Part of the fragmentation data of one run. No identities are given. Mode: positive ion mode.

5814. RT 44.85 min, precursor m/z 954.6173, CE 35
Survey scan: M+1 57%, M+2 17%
{"ms2": [[335.2477,5],[595.4319,14],[613.3979,100],[757.2772,5]]}

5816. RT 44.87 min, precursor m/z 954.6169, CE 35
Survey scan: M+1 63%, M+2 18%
{"ms2": [[335.2568,5],[595.3923,15],[613.4399,100],[757.2645,6]]}

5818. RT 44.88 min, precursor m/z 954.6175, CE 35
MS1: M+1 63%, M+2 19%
{"ms2": [[335.2764,5],[595.4434,15],[613.4307,100],[757.3145,5]]}

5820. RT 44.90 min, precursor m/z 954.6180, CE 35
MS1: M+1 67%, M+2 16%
{"ms2": [[335.3437,6],[595.4398,16],[613.4201,100],[757.4478,5]]}

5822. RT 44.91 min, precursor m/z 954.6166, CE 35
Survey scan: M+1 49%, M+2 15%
{"ms2": [[335.2131,5],[595.5367,14],[613.4618,100],[757.3051,6]]}

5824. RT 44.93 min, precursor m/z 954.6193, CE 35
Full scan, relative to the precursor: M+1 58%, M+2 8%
{"ms2": [[335.3215,5],[595.4941,18],[613.4183,100],[757.3503,7]]}

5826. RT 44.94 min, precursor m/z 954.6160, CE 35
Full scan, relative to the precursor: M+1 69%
{"ms2": [[335.2834,5],[595.4487,16],[613.4560,100],[757.4539,5]]}

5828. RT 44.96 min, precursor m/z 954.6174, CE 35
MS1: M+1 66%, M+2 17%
{"ms2": [[335.2768,5],[595.5506,13],[613.4200,100],[757.2957,6]]}

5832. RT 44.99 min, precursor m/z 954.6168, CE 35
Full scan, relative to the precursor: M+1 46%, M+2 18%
{"ms2": [[335.2480,6],[595.5199,16],[613.4457,100],[757.3902,6]]}

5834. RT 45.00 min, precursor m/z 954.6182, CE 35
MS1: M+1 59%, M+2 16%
{"ms2": [[335.3186,5],[595.4159,17],[613.4097,100],[757.3479,5]]}

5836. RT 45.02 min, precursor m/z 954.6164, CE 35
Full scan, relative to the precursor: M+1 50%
{"ms2": [[335.2861,4],[595.4640,14],[613.4371,100],[757.3246,6]]}

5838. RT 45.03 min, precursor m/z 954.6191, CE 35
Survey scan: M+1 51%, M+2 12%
{"ms2": [[335.2740,5],[595.5026,14],[613.4187,100],[757.5144,5]]}

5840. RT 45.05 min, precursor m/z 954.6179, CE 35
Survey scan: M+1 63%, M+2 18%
{"ms2": [[335.3687,5],[595.4896,15],[613.4520,100],[757.4091,4]]}

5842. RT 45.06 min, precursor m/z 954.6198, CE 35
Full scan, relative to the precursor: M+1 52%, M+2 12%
{"ms2": [[335.3853,5],[595.5549,14],[613.4422,100],[757.3340,7]]}

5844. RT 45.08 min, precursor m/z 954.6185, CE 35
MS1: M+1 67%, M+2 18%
{"ms2": [[335.2905,6],[595.4648,14],[613.4099,100],[757.4818,5]]}

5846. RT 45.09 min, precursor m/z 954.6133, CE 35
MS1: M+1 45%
{"ms2": [[335.2625,5],[595.3680,14],[613.4489,100],[757.2600,7]]}

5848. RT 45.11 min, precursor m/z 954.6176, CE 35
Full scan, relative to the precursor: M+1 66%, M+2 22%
{"ms2": [[335.2783,5],[595.4742,14],[613.4050,100],[757.2296,7]]}

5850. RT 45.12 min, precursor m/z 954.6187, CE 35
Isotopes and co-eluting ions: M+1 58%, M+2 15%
{"ms2": [[335.3096,4],[595.4429,16],[613.3640,100],[757.3427,6]]}

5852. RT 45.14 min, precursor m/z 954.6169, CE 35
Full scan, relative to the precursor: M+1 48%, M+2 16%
{"ms2": [[335.3435,5],[595.4291,14],[613.4258,100],[757.4163,7]]}

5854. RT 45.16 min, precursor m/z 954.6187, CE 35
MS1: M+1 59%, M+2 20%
{"ms2": [[335.2224,6],[595.4133,15],[613.4504,100],[757.3888,5]]}

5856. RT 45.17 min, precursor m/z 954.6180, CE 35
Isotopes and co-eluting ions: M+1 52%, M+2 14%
{"ms2": [[335.3398,4],[595.5679,13],[613.3934,100],[757.3428,7]]}

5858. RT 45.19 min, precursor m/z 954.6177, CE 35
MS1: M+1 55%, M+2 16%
{"ms2": [[335.3285,5],[595.4382,15],[613.4093,100],[757.3628,5]]}

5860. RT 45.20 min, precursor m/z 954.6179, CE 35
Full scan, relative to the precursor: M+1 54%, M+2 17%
{"ms2": [[335.3641,5],[595.4103,16],[613.4291,100],[757.3433,6]]}

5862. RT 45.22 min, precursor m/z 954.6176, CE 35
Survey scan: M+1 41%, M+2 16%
{"ms2": [[335.3116,6],[595.4142,16],[613.4194,100],[757.4943,5]]}

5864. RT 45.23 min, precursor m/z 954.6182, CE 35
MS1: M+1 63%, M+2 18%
{"ms2": [[335.3627,5],[521.5048,4],[595.4366,17],[613.4507,100],[757.4259,6]]}

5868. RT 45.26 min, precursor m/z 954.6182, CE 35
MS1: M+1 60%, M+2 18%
{"ms2": [[335.3868,5],[595.4702,16],[613.4248,100],[757.4343,5]]}

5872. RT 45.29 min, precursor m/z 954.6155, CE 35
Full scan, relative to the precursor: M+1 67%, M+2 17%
{"ms2": [[335.3306,5],[595.4836,18],[613.4390,100],[757.2803,7]]}

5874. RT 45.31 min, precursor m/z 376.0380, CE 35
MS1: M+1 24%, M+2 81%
{"ms2": [[307.9242,100],[308.9334,12]]}

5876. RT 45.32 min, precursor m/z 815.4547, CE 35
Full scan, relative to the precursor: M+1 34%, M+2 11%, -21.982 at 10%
{"ms2": [[505.2272,100],[506.3176,23],[523.2327,8],[533.2628,7],[551.2365,48],[552.3540,11]]}

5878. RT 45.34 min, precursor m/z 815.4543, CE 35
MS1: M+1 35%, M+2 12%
{"ms2": [[505.2271,100],[506.2167,23],[523.1752,6],[533.3958,5],[551.2843,44],[552.2543,12]]}

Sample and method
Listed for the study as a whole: Arabidopsis thaliana, blank sample
Mass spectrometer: LTQ-FT (Thermo Fisher Scientific)
Run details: organism: Arabidopsis thaliana; genotype: wild-type; ecotype: Col-0
Study: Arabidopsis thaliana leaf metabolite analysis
